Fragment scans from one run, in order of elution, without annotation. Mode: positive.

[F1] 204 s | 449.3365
59.062 / 39
59.085 / 2
300.966 / 2
449.338 / 100

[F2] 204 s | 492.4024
100.115 / 18
102.129 / 54
251.053 / 44
307.106 / 28
363.157 / 15
363.172 / 73
369.017 / 20
397.082 / 5
411.080 / 16
411.101 / 11
419.230 / 100
475.286 / 79
475.320 / 29
492.398 / 18

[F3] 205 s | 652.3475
88.111 / 10
590.037 / 100
652.339 / 26

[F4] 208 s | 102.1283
58.068 / 7
60.048 / 72
60.084 / 12
61.070 / 1
72.091 / 1
74.100 / 5
102.130 / 100

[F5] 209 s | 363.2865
149.023 / 3
236.131 / 2
242.952 / 19
251.051 / 6
259.031 / 4
262.156 / 2
264.167 / 7
279.212 / 2
345.318 / 8
363.286 / 100

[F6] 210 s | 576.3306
83.051 / 1
111.042 / 1
119.085 / 26
129.051 / 2
133.065 / 7
133.101 / 1
135.076 / 2
229.122 / 2
235.148 / 2
243.100 / 3
263.126 / 5
277.111 / 2
307.126 / 4
397.195 / 4
397.214 / 11
411.172 / 6
531.274 / 100
559.393 / 4
576.327 / 90

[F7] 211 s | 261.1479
88.115 / 19
98.975 / 100
98.984 / 24
99.978 / 38
140.004 / 24
141.011 / 24
158.992 / 69
159.968 / 35
160.035 / 26

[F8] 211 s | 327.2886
59.062 / 11
80.976 / 3
80.984 / 7
98.984 / 100
151.051 / 7
152.063 / 31
153.071 / 22
153.084 / 5
168.057 / 8
174.990 / 48
175.004 / 13
215.032 / 9
228.091 / 27
240.190 / 12
251.003 / 66
251.048 / 23
267.185 / 3
285.172 / 13
310.308 / 28
327.286 / 4

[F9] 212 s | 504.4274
59.062 / 3
59.067 / 1
149.025 / 2
164.085 / 3
165.088 / 9
205.129 / 4
259.245 / 1
309.280 / 2
313.258 / 2
321.278 / 7
353.211 / 2
426.988 / 3
428.366 / 100
446.380 / 31
469.350 / 6
504.433 / 35

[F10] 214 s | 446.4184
109.105 / 2
127.117 / 1
136.085 / 1
137.095 / 1
164.082 / 5
165.091 / 17
166.096 / 1
177.091 / 1
205.125 / 5
341.012 / 1
365.342 / 7
383.351 / 10
400.351 / 1
401.342 / 2
411.336 / 2
426.989 / 1
428.363 / 100

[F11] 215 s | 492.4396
60.091 / 2
84.089 / 2
87.062 / 1
101.109 / 1
101.118 / 3
102.130 / 25
149.026 / 2
165.092 / 4
251.045 / 22
307.107 / 20
340.967 / 1
341.015 / 2
363.172 / 46
369.010 / 6
381.054 / 2
383.042 / 3
391.302 / 3
397.072 / 8
409.238 / 2
411.092 / 14
419.228 / 17
419.245 / 7
429.081 / 9
429.380 / 11
432.329 / 4
447.337 / 5
475.183 / 7
475.302 / 41
492.439 / 100

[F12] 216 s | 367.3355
88.109 / 8
88.125 / 2
91.059 / 4
95.091 / 4
133.093 / 18
159.118 / 8
163.136 / 6
183.143 / 3
219.210 / 10
280.102 / 4
280.195 / 15
307.012 / 12
367.339 / 100

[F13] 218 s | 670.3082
329.099 / 4
352.997 / 1
409.064 / 2
485.094 / 2
541.146 / 7
541.166 / 4
597.224 / 27
653.281 / 100
670.309 / 28

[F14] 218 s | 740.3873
88.111 / 8
413.256 / 4
414.275 / 4
740.391 / 100

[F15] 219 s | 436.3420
71.088 / 4
121.026 / 2
149.022 / 51
167.030 / 9
249.173 / 4
261.154 / 7
279.158 / 4
335.165 / 5
391.282 / 60
436.339 / 100

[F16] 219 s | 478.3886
88.113 / 69
478.387 / 100

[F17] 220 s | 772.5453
184.071 / 21
754.485 / 13
754.538 / 100
754.575 / 9
772.543 / 98

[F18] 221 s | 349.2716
139.041 / 6
207.151 / 35
296.919 / 9
314.928 / 18
331.951 / 9
349.275 / 100

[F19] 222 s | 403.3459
93.073 / 1
110.105 / 2
147.117 / 2
283.056 / 10
367.333 / 3
385.333 / 11
403.351 / 100

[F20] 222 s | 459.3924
59.064 / 100
69.044 / 13
69.050 / 36
203.066 / 30
376.196 / 40
442.298 / 22

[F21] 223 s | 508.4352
118.125 / 62
243.159 / 29
294.163 / 16
403.339 / 28
508.429 / 100

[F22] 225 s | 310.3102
57.073 / 1
59.054 / 1
72.080 / 2
84.084 / 1
87.042 / 1
88.112 / 2
101.062 / 6
126.048 / 1
126.089 / 1
149.031 / 1
155.085 / 1
167.038 / 2
167.153 / 2
181.080 / 1
183.118 / 1
185.088 / 1
191.105 / 2
193.159 / 3
197.131 / 1
203.062 / 1
207.105 / 1
209.052 / 1
209.118 / 1
209.130 / 1
209.163 / 1
227.171 / 1
237.113 / 4
265.187 / 5
292.227 / 2
293.125 / 1
293.176 / 37
293.199 / 5
293.217 / 1
293.241 / 2
293.265 / 1
310.310 / 100

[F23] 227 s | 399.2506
57.071 / 1
83.086 / 2
101.095 / 3
102.094 / 3
128.957 / 3
143.010 / 2
172.069 / 1
199.073 / 17
203.063 / 1
214.949 / 1
256.954 / 3
256.971 / 10
299.161 / 29
338.957 / 42
339.005 / 9
343.130 / 4
356.972 / 4
399.254 / 100

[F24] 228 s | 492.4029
60.084 / 5
100.111 / 2
101.110 / 8
102.129 / 83
149.023 / 3
223.957 / 2
239.057 / 4
251.043 / 35
307.110 / 31
363.170 / 64
363.199 / 4
369.011 / 12
383.033 / 1
383.066 / 4
397.095 / 2
399.040 / 3
411.107 / 18
415.324 / 10
419.233 / 70
419.267 / 8
475.186 / 13
475.299 / 100
492.402 / 33

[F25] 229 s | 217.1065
59.064 / 7
98.978 / 67
157.054 / 5
158.013 / 14
175.977 / 6
217.106 / 100

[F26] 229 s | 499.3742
344.945 / 5
372.977 / 5
373.965 / 5
468.362 / 9
468.375 / 3
469.364 / 22
481.268 / 12
499.379 / 100

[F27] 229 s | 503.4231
59.065 / 11
323.234 / 51
445.346 / 74
445.366 / 45
503.426 / 100

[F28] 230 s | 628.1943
73.048 / 3
147.058 / 1
149.046 / 2
207.031 / 11
223.063 / 26
241.076 / 4
250.969 / 1
265.020 / 2
266.999 / 28
281.050 / 24
297.082 / 8
324.989 / 3
341.016 / 22
355.071 / 89
371.103 / 100
389.118 / 2
429.086 / 16
445.117 / 25
577.110 / 2
593.150 / 8
611.173 / 8
628.194 / 73

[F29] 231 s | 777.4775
163.114 / 7
179.104 / 6
217.161 / 10
219.174 / 59
220.098 / 2
260.172 / 1
306.107 / 4
468.206 / 1
524.254 / 3
524.273 / 18
592.250 / 13
592.502 / 1
630.327 / 7
648.331 / 23
686.371 / 5
704.376 / 26
704.391 / 13
715.211 / 8
717.118 / 5
717.328 / 6
742.428 / 3
777.489 / 100

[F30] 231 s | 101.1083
55.059 / 12
56.061 / 4
56.068 / 4
59.065 / 34
59.087 / 2
60.047 / 22
83.001 / 2
84.089 / 10
101.109 / 100

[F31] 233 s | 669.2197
59.066 / 32
219.175 / 3
544.866 / 10
580.951 / 16
669.226 / 100

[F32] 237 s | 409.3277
113.138 / 2
149.022 / 85
150.027 / 40
167.037 / 24
168.042 / 2
280.170 / 3
392.291 / 66
409.325 / 100

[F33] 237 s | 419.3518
109.063 / 8
131.088 / 4
133.095 / 4
149.020 / 36
157.099 / 14
159.121 / 9
167.139 / 19
205.160 / 32
327.103 / 30
327.119 / 14
328.107 / 14
365.308 / 32
365.325 / 7
383.323 / 100
383.342 / 37
401.161 / 7
401.342 / 23

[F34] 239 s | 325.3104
57.077 / 11
88.110 / 6
93.071 / 4
100.113 / 15
109.100 / 8
138.075 / 9
180.177 / 100
208.155 / 33
208.173 / 47
223.110 / 6
238.176 / 12
262.897 / 18
265.038 / 25
280.095 / 6
280.187 / 6
308.159 / 27
308.253 / 55

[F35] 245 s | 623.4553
59.063 / 8
93.070 / 1
159.076 / 2
233.088 / 2
283.151 / 2
413.262 / 2
606.276 / 9
606.304 / 1
623.455 / 100

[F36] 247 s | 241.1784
98.976 / 100
140.005 / 41
180.977 / 58
200.062 / 31

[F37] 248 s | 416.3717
88.113 / 22
145.101 / 2
147.071 / 2
333.134 / 3
333.189 / 4
371.289 / 4
371.328 / 12
375.330 / 4
381.309 / 4
381.336 / 2
399.227 / 2
399.268 / 10
399.279 / 4
399.327 / 96
416.371 / 100

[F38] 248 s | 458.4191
88.114 / 100
132.132 / 28
169.081 / 4
293.150 / 15
318.913 / 22
423.354 / 77
423.384 / 6
441.336 / 25
441.362 / 32

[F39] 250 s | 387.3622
59.061 / 2
59.068 / 6
88.113 / 3
115.077 / 3
131.086 / 2
152.058 / 3
153.064 / 5
156.059 / 5
173.127 / 8
177.167 / 6
215.020 / 2
266.884 / 3
327.081 / 100
369.352 / 6
370.131 / 2
370.192 / 4

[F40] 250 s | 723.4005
59.064 / 61
184.071 / 12
219.172 / 45
309.287 / 23
663.371 / 100
665.350 / 22
681.211 / 23
682.204 / 56
682.242 / 34
705.206 / 34

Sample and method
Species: Homo sapiens
This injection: material: white adipose tissue; treatment: vehicle control (untreated); method: positive ion mode
Study: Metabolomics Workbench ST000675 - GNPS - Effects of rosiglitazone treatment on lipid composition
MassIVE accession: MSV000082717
